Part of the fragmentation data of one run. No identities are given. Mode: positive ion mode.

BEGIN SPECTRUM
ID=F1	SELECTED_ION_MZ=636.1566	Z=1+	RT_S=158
Product m/z    rel. int.
111.0555       36
152.8450       31
162.0192       98
163.1541       31
231.0402       78
241.0593       46
272.0664       323
284.0673       181
302.0773       399
348.0821       1000
378.0928       184
396.1039       74
END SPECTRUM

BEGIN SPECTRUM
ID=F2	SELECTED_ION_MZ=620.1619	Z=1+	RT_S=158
Product m/z    rel. int.
162.0186       71
224.0626       48
225.0645       125
231.0398       124
233.0548       47
256.0712       42
272.0664       307
279.0603       85
284.0663       213
302.0765       356
324.0970       64
348.0332       41
348.0823       1000
378.0932       217
396.1018       77
END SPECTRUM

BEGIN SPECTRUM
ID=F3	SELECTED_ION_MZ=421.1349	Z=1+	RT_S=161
Product m/z    rel. int.
90.0554        30
178.0502       32
188.0341       188
201.0657       172
229.0603       211
231.0763       174
259.0710       1000
277.0804       33
305.0764       296
358.1027       773
376.1134       34
404.1091       31
END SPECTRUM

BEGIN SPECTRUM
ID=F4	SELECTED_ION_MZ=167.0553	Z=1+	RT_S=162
Product m/z    rel. int.
107.0853       315
121.1012       333
130.0509       273
133.9814       297
139.1229       1000
152.0618       602
165.0695       418
167.0557       969
END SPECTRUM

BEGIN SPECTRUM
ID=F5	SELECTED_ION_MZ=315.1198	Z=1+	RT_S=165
Product m/z    rel. int.
74.0968        124
223.7715       47
279.0989       210
297.1098       122
315.1200       1000
END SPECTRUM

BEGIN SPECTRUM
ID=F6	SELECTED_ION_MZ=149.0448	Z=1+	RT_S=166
Product m/z    rel. int.
61.0178        90
73.0472        444
75.0267        281
91.0578        1000
93.0368        452
115.9698       145
121.0286       605
131.0492       250
149.0451       726
END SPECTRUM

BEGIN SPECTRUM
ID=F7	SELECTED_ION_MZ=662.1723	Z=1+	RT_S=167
Product m/z    rel. int.
100.0395       63
146.0445       68
176.0340       31
178.0499       35
194.0440       55
204.0284       156
207.0550       234
222.0391       71
222.7620       39
225.0402       34
225.0656       1000
245.0545       64
275.0653       192
344.0831       31
390.0921       67
392.1080       63
420.1035       379
438.1136       269
END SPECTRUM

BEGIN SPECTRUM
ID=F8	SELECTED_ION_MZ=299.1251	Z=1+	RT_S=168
Product m/z    rel. int.
77.9076        30
143.0133       35
154.0800       32
268.9953       38
281.0529       35
285.0275       84
299.1248       1000
END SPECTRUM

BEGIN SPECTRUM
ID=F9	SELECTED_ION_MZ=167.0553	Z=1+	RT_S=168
Product m/z    rel. int.
134.9342       161
139.1233       798
152.0620       318
161.9040       155
165.0699       417
167.0563       1000
END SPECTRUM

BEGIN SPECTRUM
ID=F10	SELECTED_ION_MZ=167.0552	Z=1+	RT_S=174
Product m/z    rel. int.
55.9350        1000
121.0840       269
128.9502       225
139.1227       782
146.9615       213
149.0437       183
152.0624       335
153.0450       243
164.9962       335
165.0698       457
167.0558       640
END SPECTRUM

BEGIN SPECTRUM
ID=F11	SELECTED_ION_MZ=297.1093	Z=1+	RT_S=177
Product m/z    rel. int.
50.0687        45
73.0474        90
91.0578        231
136.0399       64
218.9847       264
223.0500       71
225.0425       58
225.0656       77
237.0652       111
241.0605       150
251.0814       117
261.0653       87
265.0218       84
266.9993       299
279.0758       633
281.0521       167
283.0297       1000
END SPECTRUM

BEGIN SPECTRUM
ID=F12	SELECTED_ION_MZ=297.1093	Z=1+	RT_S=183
Product m/z    rel. int.
52.9578        70
73.0473        141
79.0319        52
91.0580        337
143.8895       69
222.9182       113
225.0430       154
229.0019       65
237.0672       89
241.0601       165
246.8495       65
253.1196       97
261.0649       136
266.9991       374
269.0551       652
279.0421       97
279.0747       630
281.0517       198
283.0304       1000
END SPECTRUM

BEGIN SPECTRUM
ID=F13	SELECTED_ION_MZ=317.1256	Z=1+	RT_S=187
Product m/z    rel. int.
66.9848        82
147.0800       157
220.7505       136
273.1092       608
299.0423       1000
END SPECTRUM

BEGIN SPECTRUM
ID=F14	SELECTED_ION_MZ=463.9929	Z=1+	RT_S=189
Product m/z    rel. int.
180.9823       38
188.0334       49
194.9612       48
268.9987       58
310.0014       35
337.9970       134
348.0173       66
351.9758       61
364.0134       77
365.9920       111
375.0061       221
376.9840       40
377.9919       54
384.0019       87
391.0022       222
401.9950       42
418.9947       96
419.9407       43
420.0038       1000
438.0116       70
445.9940       41
463.9938       550
END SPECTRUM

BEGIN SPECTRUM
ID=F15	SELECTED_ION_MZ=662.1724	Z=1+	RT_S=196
Product m/z    rel. int.
70.0656        57
70.0832        55
77.9785        51
173.0357       50
204.0285       168
207.0557       258
207.0741       59
221.1152       189
222.0397       66
225.0655       1000
245.0560       77
275.0656       229
333.1380       55
342.2485       52
355.6781       57
372.0814       55
374.0958       56
390.0920       127
392.1070       62
420.1040       272
438.1158       237
END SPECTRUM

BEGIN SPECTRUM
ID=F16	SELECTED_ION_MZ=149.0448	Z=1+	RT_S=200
Product m/z    rel. int.
56.9654        189
73.0474        527
75.0264        218
83.9576        111
91.0579        1000
93.0374        576
121.0285       494
121.0382       117
121.8597       117
149.0441       653
END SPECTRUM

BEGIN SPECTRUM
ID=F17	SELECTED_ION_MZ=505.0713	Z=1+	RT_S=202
Product m/z    rel. int.
74.0664        16
106.0075       14
220.8580       37
275.0609       144
301.0396       148
336.8943       15
428.7496       17
435.1090       50
453.1130       109
461.0888       25
479.0943       197
505.0719       1000
END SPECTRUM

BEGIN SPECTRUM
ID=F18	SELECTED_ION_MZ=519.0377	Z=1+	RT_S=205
Product m/z    rel. int.
179.0603       63
207.0550       86
225.0652       152
253.0056       209
254.9838       67
269.0003       162
271.0158       287
282.9798       58
284.9949       161
287.0109       71
296.9951       141
298.9745       144
300.9904       56
303.0076       43
312.9899       41
419.0588       65
431.0585       60
433.0356       46
449.0688       312
457.0364       44
475.0480       1000
519.0380       209
END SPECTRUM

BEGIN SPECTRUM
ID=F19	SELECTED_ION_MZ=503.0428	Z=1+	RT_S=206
Product m/z    rel. int.
181.0757       56
225.0652       38
253.0054       601
271.0159       808
284.9952       493
298.9745       489
303.0056       122
316.9848       41
415.0630       54
433.0737       1000
END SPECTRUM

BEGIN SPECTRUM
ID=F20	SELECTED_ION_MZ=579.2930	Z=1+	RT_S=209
Product m/z    rel. int.
97.9955        46
190.0617       40
220.8014       80
220.8261       89
275.1122       322
293.1223       155
301.1408       1000
319.1368       95
END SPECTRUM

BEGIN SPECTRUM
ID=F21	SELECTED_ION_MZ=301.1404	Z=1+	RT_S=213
Product m/z    rel. int.
51.9504        17
60.9361        16
223.7976       34
241.0617       109
251.0440       27
257.1141       44
269.0555       478
283.0329       39
301.1406       1000
END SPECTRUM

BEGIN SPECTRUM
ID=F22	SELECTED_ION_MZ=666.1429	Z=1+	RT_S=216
Product m/z    rel. int.
112.0371       66
210.0161       113
263.0424       45
327.0583       1000
352.0888       94
382.1003       573
396.0796       206
426.0896       277
444.1009       795
END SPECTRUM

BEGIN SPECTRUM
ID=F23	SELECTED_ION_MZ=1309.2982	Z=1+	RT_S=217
Product m/z    rel. int.
103.8862       39
210.0149       57
263.0442       46
326.1510       42
327.0584       560
352.0797       53
382.0999       512
396.0789       203
398.0597       42
426.0905       329
444.0351       71
444.1006       1000
551.6634       43
593.0064       50
643.7067       57
666.1374       80
1251.2985      48
END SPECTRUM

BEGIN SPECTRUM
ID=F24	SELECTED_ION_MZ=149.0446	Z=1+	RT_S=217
Product m/z    rel. int.
73.0474        586
75.0265        248
91.0578        1000
93.0368        408
121.0281       417
149.0448       609
END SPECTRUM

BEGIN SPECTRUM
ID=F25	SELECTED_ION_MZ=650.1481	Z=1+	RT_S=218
Product m/z    rel. int.
207.0538       39
210.0158       190
223.2644       47
225.0652       82
247.0477       130
251.0427       52
318.0836       159
327.0604       61
334.0786       62
352.0884       174
364.0886       37
380.0815       45
382.1003       1000
396.0803       333
426.0906       409
588.1466       68
650.1475       43
END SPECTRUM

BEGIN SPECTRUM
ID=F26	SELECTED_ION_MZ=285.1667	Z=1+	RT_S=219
Product m/z    rel. int.
73.9070        33
133.0646       228
153.0543       161
204.0468       38
219.0495       211
252.0329       41
267.0384       48
285.1672       1000
END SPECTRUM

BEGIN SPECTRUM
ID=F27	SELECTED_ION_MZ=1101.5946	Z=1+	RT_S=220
Product m/z    rel. int.
103.0964       44
186.8662       54
303.3275       75
382.1713       52
389.2506       68
458.2330       70
557.3032       138
601.3271       87
629.3603       93
779.4057       51
797.4097       97
841.4473       74
944.4747       132
988.5120       270
1057.5411      62
1101.5963      1000
END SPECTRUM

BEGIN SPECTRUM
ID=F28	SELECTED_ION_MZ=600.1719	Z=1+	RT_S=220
Product m/z    rel. int.
188.0342       110
197.0707       1000
229.0601       52
259.0706       65
404.1077       112
END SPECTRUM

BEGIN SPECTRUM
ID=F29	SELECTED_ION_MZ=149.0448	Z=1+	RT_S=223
Product m/z    rel. int.
56.9653        141
65.0388        117
73.0471        386
75.0264        154
91.0578        1000
93.0367        422
121.0287       462
121.0383       128
147.0380       96
149.0443       514
END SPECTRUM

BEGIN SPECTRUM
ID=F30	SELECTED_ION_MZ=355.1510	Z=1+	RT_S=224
Product m/z    rel. int.
73.0473        138
78.0182        54
88.1068        52
91.0577        362
115.0366       510
210.2581       55
285.0093       204
355.1512       1000
END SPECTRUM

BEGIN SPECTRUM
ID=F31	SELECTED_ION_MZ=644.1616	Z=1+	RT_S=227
Product m/z    rel. int.
100.0396       122
125.0706       77
146.0446       116
178.0495       103
186.0549       43
187.0714       41
188.0341       1000
201.0659       111
206.0443       53
219.9542       70
223.0502       178
229.0605       369
231.0763       97
241.0603       492
259.0709       520
305.0745       47
356.0882       105
357.0708       37
358.1038       96
374.0993       113
404.1084       866
END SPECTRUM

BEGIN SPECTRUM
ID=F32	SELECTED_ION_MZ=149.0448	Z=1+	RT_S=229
Product m/z    rel. int.
65.0391        288
73.0473        387
75.0266        254
91.0578        1000
93.0367        389
115.9719       104
121.0284       641
121.0386       176
133.0139       106
149.0448       397
END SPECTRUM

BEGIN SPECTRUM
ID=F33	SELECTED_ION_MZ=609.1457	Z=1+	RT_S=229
Product m/z    rel. int.
178.0497       215
188.0340       1000
201.0656       59
206.0445       76
229.0606       113
231.0761       59
259.0709       280
305.0763       122
358.1027       142
404.1081       119
END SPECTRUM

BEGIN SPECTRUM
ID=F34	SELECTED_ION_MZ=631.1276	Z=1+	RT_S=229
Product m/z    rel. int.
188.0334       31
208.0614       62
210.0162       212
225.0663       76
226.0713       159
251.0423       44
299.0634       96
327.0581       1000
334.0784       102
352.0875       66
380.0854       42
382.1004       206
396.0804       108
426.0892       74
539.1163       32
569.1276       424
631.1277       143
END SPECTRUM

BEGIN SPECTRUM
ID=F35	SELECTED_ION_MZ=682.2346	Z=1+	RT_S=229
Product m/z    rel. int.
57.0704        41
74.0969        277
178.0503       120
188.0340       1000
206.0445       93
229.0597       121
231.0770       32
259.0710       284
305.0758       180
358.1029       232
374.0979       35
404.1083       185
591.1335       39
609.1443       156
END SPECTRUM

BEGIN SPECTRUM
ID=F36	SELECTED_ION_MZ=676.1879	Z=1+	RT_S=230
Product m/z    rel. int.
108.0443       38
126.0545       48
138.0542       50
156.0650       44
160.0392       225
178.0497       275
179.0597       58
204.0290       55
207.0550       311
208.0601       106
218.0446       237
222.2371       66
225.0655       1000
275.0657       68
287.0641       39
289.0823       52
358.1014       41
404.1067       73
406.1230       41
420.1016       115
434.1190       723
452.1277       100
END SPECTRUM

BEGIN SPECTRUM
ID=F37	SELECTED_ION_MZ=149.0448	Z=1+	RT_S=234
Product m/z    rel. int.
50.9603        101
65.0391        168
73.0472        368
75.0264        213
91.0579        1000
93.0370        437
93.0709        99
107.8568       88
121.0282       325
121.0384       111
129.9666       92
131.0497       98
149.0447       539
END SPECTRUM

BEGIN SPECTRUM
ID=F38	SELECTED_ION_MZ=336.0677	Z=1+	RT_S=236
Product m/z    rel. int.
70.9583        39
72.9376        82
129.0698       49
138.9838       72
141.0698       148
153.0697       181
165.0699       76
185.0043       44
191.0845       41
193.1005       56
202.9780       42
216.9942       46
221.0070       123
224.9987       40
228.9942       39
236.0279       127
239.0152       320
247.0216       76
249.0359       1000
251.0513       324
252.9944       261
259.0042       53
END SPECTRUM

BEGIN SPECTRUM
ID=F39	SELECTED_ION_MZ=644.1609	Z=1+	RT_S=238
Product m/z    rel. int.
70.0658        70
100.0394       97
116.1393       51
146.0445       142
178.0495       97
188.0341       1000
201.0657       111
206.0448       86
220.8949       77
220.9174       128
223.0502       108
225.0663       68
229.0603       341
231.0761       74
241.0602       399
259.0708       526
267.3370       51
356.0858       124
358.1015       111
374.0972       83
404.1086       856
510.8191       53
END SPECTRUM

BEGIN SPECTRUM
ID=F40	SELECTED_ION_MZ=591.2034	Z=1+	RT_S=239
Product m/z    rel. int.
157.1003       42
158.9735       47
165.0696       63
202.9781       45
216.9936       43
220.9890       67
225.0313       32
229.0305       58
239.0142       46
257.0257       87
275.0360       599
287.0345       73
293.0472       45
303.0674       37
305.0464       33
313.0515       344
331.0621       1000
349.0730       318
END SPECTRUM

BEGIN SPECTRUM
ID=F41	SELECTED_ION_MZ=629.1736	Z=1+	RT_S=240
Product m/z    rel. int.
156.0681       40
180.0680       176
183.0553       37
184.0630       124
188.0341       167
208.0629       774
212.0578       225
225.0657       74
226.0732       1000
229.0604       53
259.0710       76
404.1082       73
405.1114       31
END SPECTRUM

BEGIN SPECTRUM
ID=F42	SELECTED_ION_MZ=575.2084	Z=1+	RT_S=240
Product m/z    rel. int.
141.0694       45
216.9948       41
223.1110       100
225.0363       72
231.0102       53
249.0373       39
251.0508       59
255.0087       48
257.0256       47
267.0096       56
271.0044       38
279.0466       92
285.0192       58
295.0400       55
297.0567       957
299.1248       44
301.0511       50
309.0209       119
311.0364       103
315.0670       1000
327.0303       40
329.0463       50
END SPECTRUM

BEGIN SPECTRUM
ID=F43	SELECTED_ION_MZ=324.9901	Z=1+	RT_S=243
Product m/z    rel. int.
179.0604       69
207.0550       286
225.0657       430
253.0060       143
268.9994       40
271.0159       181
281.0003       1000
282.9790       60
284.9951       226
296.9965       85
298.9745       215
303.0054       46
312.9897       189
324.9893       47
END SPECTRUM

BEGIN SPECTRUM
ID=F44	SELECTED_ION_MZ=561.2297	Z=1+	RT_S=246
Product m/z    rel. int.
141.0698       36
154.9119       31
185.0033       36
199.0196       101
201.0356       49
216.9943       37
242.2397       32
249.0368       33
251.0510       199
253.0669       181
299.0720       1000
317.0414       48
317.0830       812
325.0869       35
343.1016       35
387.7887       34
525.2144       41
543.2197       57
END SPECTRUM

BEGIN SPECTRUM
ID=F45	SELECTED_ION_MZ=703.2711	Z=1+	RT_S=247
Product m/z    rel. int.
57.0706        38
74.0969        231
181.0757       705
185.0712       35
190.0506       51
196.0628       806
207.0556       31
209.0705       1000
209.0932       39
225.0654       215
358.1038       51
406.1234       133
END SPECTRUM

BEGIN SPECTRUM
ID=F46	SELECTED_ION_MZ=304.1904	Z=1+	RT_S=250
Product m/z    rel. int.
51.9742        55
120.1382       58
129.0697       89
153.0697       69
155.0845       99
171.1165       177
181.1014       98
195.1187       65
199.1113       1000
201.0900       82
220.8786       210
END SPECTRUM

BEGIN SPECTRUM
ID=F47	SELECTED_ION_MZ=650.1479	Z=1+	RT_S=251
Product m/z    rel. int.
77.9910        34
150.0765       38
181.0756       80
191.7776       38
209.0700       60
210.0151       260
221.7946       37
226.0729       86
227.0766       80
247.0467       125
251.0439       42
303.3237       61
318.0840       100
327.0571       86
334.0785       64
352.0894       142
382.0999       1000
396.0786       401
426.0904       427
532.7697       42
588.1444       46
645.4379       42
END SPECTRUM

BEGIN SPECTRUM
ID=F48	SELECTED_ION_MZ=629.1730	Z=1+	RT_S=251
Product m/z    rel. int.
180.0680       167
184.0630       86
188.0341       177
189.0374       38
207.0551       52
208.0627       672
212.0578       141
225.0656       114
226.0731       1000
229.0605       66
259.0710       88
404.1080       95
405.1117       61
END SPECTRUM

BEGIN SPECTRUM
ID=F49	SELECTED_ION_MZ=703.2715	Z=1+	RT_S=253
Product m/z    rel. int.
57.0705        39
74.0970        231
181.0758       851
190.0500       38
196.0630       892
207.0554       36
209.0708       1000
223.1894       32
225.0656       182
259.0712       38
358.1031       56
404.1082       44
406.1236       191
END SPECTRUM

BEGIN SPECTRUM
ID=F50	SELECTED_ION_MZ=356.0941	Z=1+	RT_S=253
Product m/z    rel. int.
131.0856       37
141.0704       37
187.0202       140
199.0203       85
201.0358       33
202.9791       35
215.0156       44
216.9949       32
217.0314       45
220.9891       38
235.0414       90
251.0515       49
269.0624       37
297.0571       36
315.0674       1000
333.0779       719
356.0927       34
END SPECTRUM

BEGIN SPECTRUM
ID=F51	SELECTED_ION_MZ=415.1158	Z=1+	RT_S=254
Product m/z    rel. int.
181.0757       59
182.0837       192
197.0708       232
210.0785       1000
415.1155       173
END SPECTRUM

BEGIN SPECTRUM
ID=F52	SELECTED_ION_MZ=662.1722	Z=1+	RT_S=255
Product m/z    rel. int.
74.0970        62
146.0445       75
162.0186       70
178.0367       85
187.0711       136
202.0710       172
207.0550       235
208.0633       300
212.0582       76
225.0659       1000
226.0732       359
233.0562       102
239.9510       64
320.0854       283
321.0945       175
351.1061       351
378.0921       251
393.1138       80
438.1123       85
END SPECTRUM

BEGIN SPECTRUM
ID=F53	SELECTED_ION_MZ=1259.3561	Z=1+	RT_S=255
Product m/z    rel. int.
180.0682       60
181.0758       832
184.0627       59
185.0697       35
188.0340       76
190.0491       45
196.0630       807
208.0630       401
209.0705       1000
212.0579       108
225.0657       242
226.0734       754
227.0771       199
229.0600       36
259.0708       77
261.0882       34
358.1033       64
404.1082       77
406.1240       202
629.1760       46
630.1809       67
END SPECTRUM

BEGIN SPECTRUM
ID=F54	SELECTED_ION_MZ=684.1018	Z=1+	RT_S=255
Product m/z    rel. int.
181.0758       1000
196.0630       707
208.0629       173
209.0705       545
226.0734       257
227.0770       104
258.9800       95
276.9903       257
300.9913       167
319.0004       125
328.9843       160
331.0019       136
346.9958       125
352.0015       204
354.0167       114
370.0115       478
379.9964       303
398.0062       537
400.0221       323
418.0335       228
428.0172       521
446.0280       90
END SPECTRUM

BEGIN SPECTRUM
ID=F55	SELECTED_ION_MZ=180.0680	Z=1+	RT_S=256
Product m/z    rel. int.
66.9605        17
153.0576       61
154.0655       24
156.0679       109
180.0679       1000
END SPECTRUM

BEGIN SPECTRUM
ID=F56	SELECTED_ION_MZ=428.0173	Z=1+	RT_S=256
Product m/z    rel. int.
233.9846       84
258.9803       358
275.0110       66
276.9563       58
276.9904       1000
279.9899       57
300.9906       520
303.3137       91
319.0005       344
326.0241       113
328.0011       143
328.9850       298
330.9994       207
346.9955       190
352.0010       408
354.0163       178
370.0116       706
372.0285       61
379.9959       416
398.0062       546
400.0206       64
428.0159       67
END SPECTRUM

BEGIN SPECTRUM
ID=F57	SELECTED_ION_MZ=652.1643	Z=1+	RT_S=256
Product m/z    rel. int.
181.0761       177
196.0630       134
209.0707       68
210.0163       57
248.0554       233
249.0600       58
303.3317       58
320.0995       62
327.0582       1000
352.0880       39
382.1003       255
396.0800       118
426.0904       142
444.1006       547
590.1577       39
652.1584       52
END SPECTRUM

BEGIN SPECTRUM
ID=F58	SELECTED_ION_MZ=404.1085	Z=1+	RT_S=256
Product m/z    rel. int.
100.0393       102
125.0706       60
146.0445       81
178.0500       139
188.0341       1000
201.0653       143
206.0444       58
229.0607       306
231.0762       122
241.0607       36
259.0712       440
356.0869       72
358.1009       35
374.0969       66
404.1087       279
END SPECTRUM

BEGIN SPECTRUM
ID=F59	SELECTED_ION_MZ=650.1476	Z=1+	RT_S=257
Product m/z    rel. int.
74.0203        33
136.0390       76
181.0748       172
196.0616       187
208.0623       90
209.0702       190
210.0162       193
225.8124       53
226.0742       200
227.0772       120
247.0468       111
318.0833       141
327.0563       59
352.0912       123
353.1183       53
380.0845       60
382.0456       65
382.1002       1000
396.0794       418
426.0902       418
588.1457       60
650.1423       52
END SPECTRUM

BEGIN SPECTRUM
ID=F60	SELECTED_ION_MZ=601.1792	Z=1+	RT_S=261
Product m/z    rel. int.
147.9157       61
180.0674       168
184.0626       103
207.0548       104
208.0621       922
212.0575       212
225.0647       162
226.0707       188
298.0940       1000
END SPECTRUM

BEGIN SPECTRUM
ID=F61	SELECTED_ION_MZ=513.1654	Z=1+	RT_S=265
Product m/z    rel. int.
141.0696       227
169.0646       515
178.0774       94
179.0854       122
193.1012       231
197.0588       104
197.0941       58
211.0494       57
211.1125       62
221.0955       116
221.1688       151
239.0451       79
239.1065       60
249.0659       242
257.0546       103
265.0603       1000
267.0769       96
283.0704       174
379.1035       66
431.1376       65
459.1296       64
477.1431       63
END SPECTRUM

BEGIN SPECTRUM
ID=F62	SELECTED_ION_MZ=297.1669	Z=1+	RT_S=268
Product m/z    rel. int.
73.0472        142
91.0575        269
127.0363       307
133.0647       847
185.8546       90
215.2440       81
221.0652       156
221.0905       152
225.0425       100
225.0649       167
265.0593       288
266.9985       302
281.0503       124
283.0305       1000
297.1667       841
END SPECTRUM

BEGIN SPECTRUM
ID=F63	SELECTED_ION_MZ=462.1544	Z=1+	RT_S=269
Product m/z    rel. int.
169.1008       1000
179.0858       146
188.0363       51
193.1015       323
193.1187       61
197.0957       115
END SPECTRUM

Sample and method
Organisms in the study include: Pseudomonas fluorescens CHA0, Pseudomonas donghuensis, Pseudomonas chlororaphis
Mass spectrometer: Q Exactive HF
Preparation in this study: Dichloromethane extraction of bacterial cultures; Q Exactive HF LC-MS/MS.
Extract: dichloromethane
Data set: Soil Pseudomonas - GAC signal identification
